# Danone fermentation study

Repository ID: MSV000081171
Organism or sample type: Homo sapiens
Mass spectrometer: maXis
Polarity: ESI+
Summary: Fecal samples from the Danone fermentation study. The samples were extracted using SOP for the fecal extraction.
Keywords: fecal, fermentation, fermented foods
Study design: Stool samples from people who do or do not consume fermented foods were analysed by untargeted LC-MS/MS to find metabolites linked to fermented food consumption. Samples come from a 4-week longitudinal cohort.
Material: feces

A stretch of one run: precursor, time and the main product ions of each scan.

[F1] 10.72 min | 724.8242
724.8204	999
723.1685	194
685.4389	193
87.0443	192
706.4872	128
706.1559	123
686.4468	83
117.0919	63
203.1328	56
305.8702	48
706.8204	48
722.5053	43
563.3823	40
81.0315	38

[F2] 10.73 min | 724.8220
724.8200	999
685.4418	293
723.1635	208
87.0456	187
706.1552	108
686.4312	101
706.4939	92
81.0317	86
186.1251	79
447.3028	71
115.0769	68
200.1233	63
563.3932	59
721.5164	59

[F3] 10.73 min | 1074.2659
1074.2654	999
175.1314	395
1071.2949	380
87.0476	347
505.3347	319
157.1250	309
99.0827	266
1071.2277	262
1053.2296	247
853.5917	242
1072.2811	233
679.4473	228
681.3730	224
911.6319	219

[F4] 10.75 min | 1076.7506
1076.7461	999
1074.2635	116
1073.7507	108
1073.2406	102
1053.2305	101
1074.7659	97
87.0439	81
1047.7279	52
1052.7219	49
1075.2501	42
1075.0107	34
389.2486	31
1074.2007	28
1048.7271	28

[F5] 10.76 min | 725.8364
725.8346	999
724.1805	156
723.8416	104
723.5072	87
685.4396	61
723.1749	57
87.0441	45
686.4417	35
117.0895	32
706.4819	32
447.2899	28
186.1239	27
305.8711	26
679.4695	26

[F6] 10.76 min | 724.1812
724.1823	999
685.4340	885
87.0451	625
117.0932	430
267.1826	412
686.4383	323
175.1313	290
722.5255	271
200.1225	265
721.4990	265
496.3277	252
505.3405	250
247.8298	238
467.3181	238

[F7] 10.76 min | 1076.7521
1076.7490	999
1074.2644	146
1074.7668	106
1073.2498	97
1073.7595	80
87.0440	62
175.1343	61
795.5509	32
99.0800	31
447.2992	30
1053.7180	29
331.2248	28
1053.2250	27
117.0873	27

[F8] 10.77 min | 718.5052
715.8173	999
87.0427	606
117.0900	511
447.2987	511
715.4860	500
679.4573	414
505.3342	402
229.1454	396
716.1349	364
716.4897	364
175.1338	343
99.0809	334
351.7322	328
621.4221	316

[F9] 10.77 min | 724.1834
724.1833	999
685.4327	474
438.2906	342
325.2227	340
305.8724	304
721.5225	291
175.1336	288
244.1683	253
363.9118	252
679.4612	251
81.0311	248
554.3753	241
99.0794	236
87.0439	203

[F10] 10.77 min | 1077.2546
1077.2535	999
1075.7361	417
1073.7462	112
1074.7817	81
1074.2687	79
1075.2826	60
1073.2466	47
117.0901	34
87.0460	33
911.6360	26
1048.2349	25
1053.0662	24
795.5430	24
1052.7335	23

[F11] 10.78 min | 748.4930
725.8388	999
725.4916	826
726.1680	762
726.8345	329
725.1476	291
726.5048	291
745.1801	244
748.4938	214
745.5085	199
744.8411	175
724.8115	163
744.5150	116
709.4973	109
745.6233	101

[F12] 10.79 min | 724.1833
724.1843	999
117.0908	401
685.4386	352
389.2555	327
99.0812	317
679.4550	314
467.3098	263
157.1221	246
447.2930	222
87.0431	215
101.0950	209
233.1749	198
686.4434	186
505.3426	184

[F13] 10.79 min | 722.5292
685.4369	999
438.2911	751
99.0817	723
117.0915	680
467.3111	660
447.2962	625
621.4280	594
363.9155	566
273.1902	561
525.3539	559
679.4628	541
563.3768	536
87.0431	475
496.3315	460

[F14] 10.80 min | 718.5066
117.0925	999
554.3707	625
447.2927	613
438.2916	573
273.1915	560
409.2676	498
715.8173	482
380.2445	464
325.2210	426
583.3880	411
175.1342	405
679.4698	392
255.1608	389
505.3334	386

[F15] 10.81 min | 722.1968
679.4640	999
305.8739	957
99.0795	930
685.4367	915
409.2661	867
496.3351	827
157.1212	821
117.0907	813
175.1367	798
621.4240	770
447.3004	767
554.3793	674
389.2540	635
467.3082	608

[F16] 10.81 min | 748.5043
725.8375	999
726.1689	500
725.4874	418
726.5074	339
744.8372	204
748.5084	177
726.8336	152
745.1762	143
724.8019	131
745.8663	131
744.5052	130
726.1223	95
725.9512	78
725.1602	75

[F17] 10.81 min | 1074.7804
1074.7860	999
737.5022	397
795.5474	381
233.1764	356
87.0452	295
1030.2249	279
1073.2606	270
186.1257	254
226.9557	233
563.3805	233
853.5935	233
911.6454	233
176.1447	221
796.5688	221

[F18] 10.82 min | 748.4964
725.8342	999
725.5012	932
726.1718	688
726.5024	296
744.8271	249
726.8488	226
744.5024	172
725.1531	125
748.5010	109
745.1682	94
676.5784	78
745.5021	76
745.8450	75
724.8022	74

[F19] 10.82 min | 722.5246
389.2535	999
447.2986	875
679.4614	740
563.3809	698
186.1239	693
305.8724	676
525.3534	622
621.4174	594
496.8336	589
331.2148	580
438.2865	558
380.2505	549
409.2731	549
505.3376	543

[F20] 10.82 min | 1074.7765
1074.7810	999
621.4350	284
795.5426	284
1073.2527	268
853.5999	266
679.4663	235
911.6280	235
117.0910	208
1071.7773	206
912.6326	168
969.6686	157
186.1254	148
911.5886	142
1027.7277	133

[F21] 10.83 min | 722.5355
325.2186	999
679.4582	974
305.8728	899
409.2708	787
496.3334	774
267.1770	764
621.4220	748
525.3543	705
215.1483	699
99.0806	692
447.2976	654
87.0446	598
525.8514	584
117.0899	556

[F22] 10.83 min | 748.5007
725.4992	999
725.8375	912
726.1690	661
745.1777	234
744.5071	231
744.8430	204
726.5016	201
748.4973	166
615.5795	151
726.8455	105
745.5939	95
365.1370	94
727.1925	85
725.1480	82

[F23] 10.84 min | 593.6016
310.3124	999
311.3212	258
327.3348	195
309.3304	136
590.7407	79
328.3398	76
591.3997	49
545.9703	48
365.1462	46
365.0854	45
365.1209	45
290.0063	43
216.9229	42
565.9606	42

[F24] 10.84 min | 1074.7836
1074.7701	999
679.4621	501
737.5000	449
795.5223	381
621.4201	317
117.0936	309
563.3928	302
505.3399	275
853.5956	268
1053.2163	256
87.0439	238
186.1246	219
795.5775	196
796.5406	192

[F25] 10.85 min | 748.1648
725.8367	999
725.4996	897
726.1729	768
744.5072	391
744.8399	351
726.5081	278
745.1729	239
726.8407	166
745.5203	108
744.1649	106
727.1734	84
724.8201	81
745.5984	77
746.1774	66

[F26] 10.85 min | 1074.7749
1074.7820	999
117.0904	313
679.4643	260
796.5479	238
737.5037	233
853.5885	221
911.6461	211
233.1797	204
854.6013	194
969.6702	177
622.4141	172
87.0456	162
563.3881	162
795.5410	158

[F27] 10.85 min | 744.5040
725.5037	999
725.8362	705
744.5058	582
726.1659	557
742.8611	209
742.5043	178
725.7751	162
726.8398	137
741.4747	97
101.0751	86
200.1273	73
725.4428	73
337.0999	69
676.5165	69

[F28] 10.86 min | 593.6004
310.3122	999
593.6018	919
327.3410	338
311.3130	244
309.3281	188
591.3793	89
226.9559	86
590.4114	84
101.0693	69
590.3586	63
591.4293	56
216.9260	48
358.9477	44
493.4282	44

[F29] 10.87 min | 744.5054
725.5002	999
744.5009	969
725.8365	846
726.1705	663
726.5085	320
742.8456	306
741.4842	165
727.1683	146
742.5081	137
496.3401	136
101.0964	129
741.5276	103
117.0904	97
467.8050	96

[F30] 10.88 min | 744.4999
725.8358	999
744.5004	793
725.4990	777
726.1661	617
742.8448	266
742.5220	204
726.4965	124
726.0555	89
726.4313	72
316.1963	70
233.1772	69
87.0418	66
226.9511	66
725.4028	63

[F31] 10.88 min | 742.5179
740.5075	999
87.0434	917
725.4948	872
725.8412	763
337.1081	627
739.8264	590
739.5921	581
739.2787	554
117.0871	536
365.2446	490
679.4572	481
158.9685	472
740.5936	472
233.1754	463

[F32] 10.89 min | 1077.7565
1077.7472	999
1074.7750	202
1074.2599	162
1075.2670	153
1075.7289	71
1076.2172	65
853.5868	50
679.4637	45
795.5469	32
737.5099	30
505.3352	24
115.0745	22
563.3787	22
970.6648	20

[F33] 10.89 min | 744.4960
744.4963	999
725.8269	637
725.4956	479
726.1669	473
742.8416	256
726.4946	156
742.4938	126
741.5183	92
337.1001	77
87.0441	75
200.1195	73
726.8280	71
408.7849	51
329.8749	46

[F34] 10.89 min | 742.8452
725.8386	999
87.0419	838
725.4891	797
742.8539	651
740.5988	424
726.1656	404
740.4937	383
317.2062	303
739.6705	303
337.1042	288
101.0971	272
316.2089	262
561.3667	242
724.5995	227

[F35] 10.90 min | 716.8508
409.2643	999
496.3308	881
447.2903	854
117.0901	769
175.1306	720
438.2891	711
554.3633	599
467.3036	557
101.0952	536
157.1217	497
247.8270	442
505.3341	433
81.0317	424
554.8643	394

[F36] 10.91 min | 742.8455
725.4963	999
742.8367	890
87.0440	392
725.8219	358
726.1636	339
739.5179	240
739.5922	218
740.6014	215
258.1651	206
203.1236	198
229.1401	174
99.0802	172
343.8907	157
737.4982	155

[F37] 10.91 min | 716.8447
467.3047	999
117.0903	938
447.2954	920
438.2855	841
496.3285	805
525.3476	740
99.0794	737
305.8690	719
505.3293	672
563.3835	658
157.1192	647
175.1338	633
380.2449	633
554.3701	579

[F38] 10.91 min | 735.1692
733.4910	999
732.5328	632
731.8358	517
365.1336	442
699.4816	362
731.4908	356
631.4020	339
267.1820	322
689.4382	316
731.6065	310
443.2954	304
317.2202	293
669.9542	281
87.0446	264

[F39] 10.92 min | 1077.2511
1077.2489	999
1074.7748	119
1074.2739	83
1075.2738	81
621.4159	26
853.5906	26
447.2944	21
737.5006	20
911.6315	20
679.4599	18
854.5968	15
969.6866	14
1073.7388	13
738.4998	13

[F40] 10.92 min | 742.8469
742.8379	999
725.8265	723
725.5014	590
87.0437	540
739.5954	407
726.1612	242
81.0313	234
337.1032	211
740.6010	203
740.1935	155
99.0782	144
200.1183	136
145.0883	131
216.9268	131

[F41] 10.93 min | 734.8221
734.8262	999
731.1608	511
731.4880	450
731.8232	357
226.9526	270
733.1809	218
389.2527	175
732.1647	163
731.6021	131
175.1216	116
733.0286	112
732.5922	110
689.4500	101
317.2047	99

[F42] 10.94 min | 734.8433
734.8335	999
731.4921	410
731.1523	399
733.1690	399
87.0444	334
99.0803	313
731.5924	248
380.2501	241
315.2059	234
730.8317	223
732.5483	223
731.8337	219
732.5862	205
732.5027	183

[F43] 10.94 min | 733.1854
731.1559	999
730.8261	640
730.5007	594
731.4885	513
731.6053	359
679.4604	336
729.5009	336
226.9574	316
689.4503	309
690.4564	297
729.8367	289
233.1748	251
101.0970	235
730.1570	235

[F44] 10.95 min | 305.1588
305.1585	999
303.1086	50
303.1421	31
91.0536	28
131.0620	27
145.0809	26
286.9637	24
90.9737	23
247.2432	23
273.2391	19
238.9061	17
287.1055	17

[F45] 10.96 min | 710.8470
365.1378	999
366.1415	368
175.1341	291
117.0909	227
707.4445	215
389.2498	170
707.1494	170
157.1242	159
195.1509	155
115.0788	134
233.1757	132
448.2995	128
318.2302	127
337.1038	127

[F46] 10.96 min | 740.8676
87.0432	999
737.4947	527
81.0312	523
738.5037	424
317.2113	298
738.9963	274
115.0742	243
203.1245	243
226.9580	243
738.4613	240
410.2635	219
175.1168	215
387.2359	205
505.3426	205

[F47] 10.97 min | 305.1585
305.1586	999
212.2374	107
191.8072	55
113.0580	42
214.2480	40
91.0573	33
303.1037	31
256.9558	30
138.9075	27

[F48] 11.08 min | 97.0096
88.0059	999
97.0089	932
87.0046	201

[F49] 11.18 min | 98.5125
87.0042	999
96.0091	985
97.0094	396
90.9472	95
88.0035	74
77.9987	60
86.0059	36
90.1044	31
96.0737	31

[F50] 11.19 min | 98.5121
87.0045	999
96.0093	886
97.0081	213
90.9477	83
88.0053	82
77.9970	45

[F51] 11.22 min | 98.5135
87.0039	999
96.0086	937
90.9466	229
97.0093	150
95.0095	94
80.9733	89
88.0023	75
86.0066	44
89.9595	34

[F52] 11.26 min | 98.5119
87.0046	999
96.0098	838
90.9472	66
97.0107	55
95.0116	43

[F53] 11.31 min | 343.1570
163.0759	999
105.0334	330
287.8681	146
164.0776	132
295.8707	83
337.3534	62
318.8915	48
307.3694	44
312.3752	43
332.3321	43
266.8953	42
109.1011	39
287.1136	38
300.9985	36

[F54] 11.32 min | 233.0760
233.0781	999
211.9409	586
193.9241	314
170.9138	283
215.0250	164
105.0341	160
188.9267	130
202.9348	116
201.9287	106
159.9595	102
213.9415	99
221.9000	99
229.9050	95
160.9819	82

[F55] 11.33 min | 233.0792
233.0784	999
211.9379	378
210.9357	256
188.9258	224
209.9426	171
218.0691	136
105.0305	119
186.9292	119
197.0119	112
193.9331	110
217.9388	66
180.9087	63
208.9307	61
169.9203	58

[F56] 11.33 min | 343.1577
163.0740	999
105.0328	289
164.0811	166
271.8654	61
340.8278	60
215.0766	57
296.8648	57
254.8471	55
214.9286	53
238.9968	51
319.8600	47
287.0534	43
287.8580	43
188.9234	41

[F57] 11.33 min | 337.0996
337.1036	999
330.8524	182
312.8365	81
250.8797	48
268.8871	42
170.9158	41
270.9284	40
315.2034	37
296.8581	37
313.2920	35
98.9844	35
311.8795	32
310.8766	30
321.8849	30

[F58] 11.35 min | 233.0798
233.0781	999
211.9385	462
209.0560	203
210.9354	170
193.9302	148
188.9241	83
187.9162	76
210.0451	74
228.9078	74
197.0193	70
226.9666	68
229.9608	68
209.9557	59
105.0290	52

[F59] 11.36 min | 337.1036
337.1056	999
330.8447	104
306.8632	30
312.8377	25
98.9849	21
250.8820	20
331.8573	17
232.8642	17
313.8832	17
285.8992	14
172.1454	14
151.0989	13
292.8932	13
295.3638	12

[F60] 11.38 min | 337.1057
337.1054	999
330.8455	119
98.9839	37
314.8690	25
250.8787	25
312.8332	23
242.8666	19
267.8873	15
311.0594	14
168.9950	14
281.8947	13
265.2408	12
251.0182	12
285.8931	12
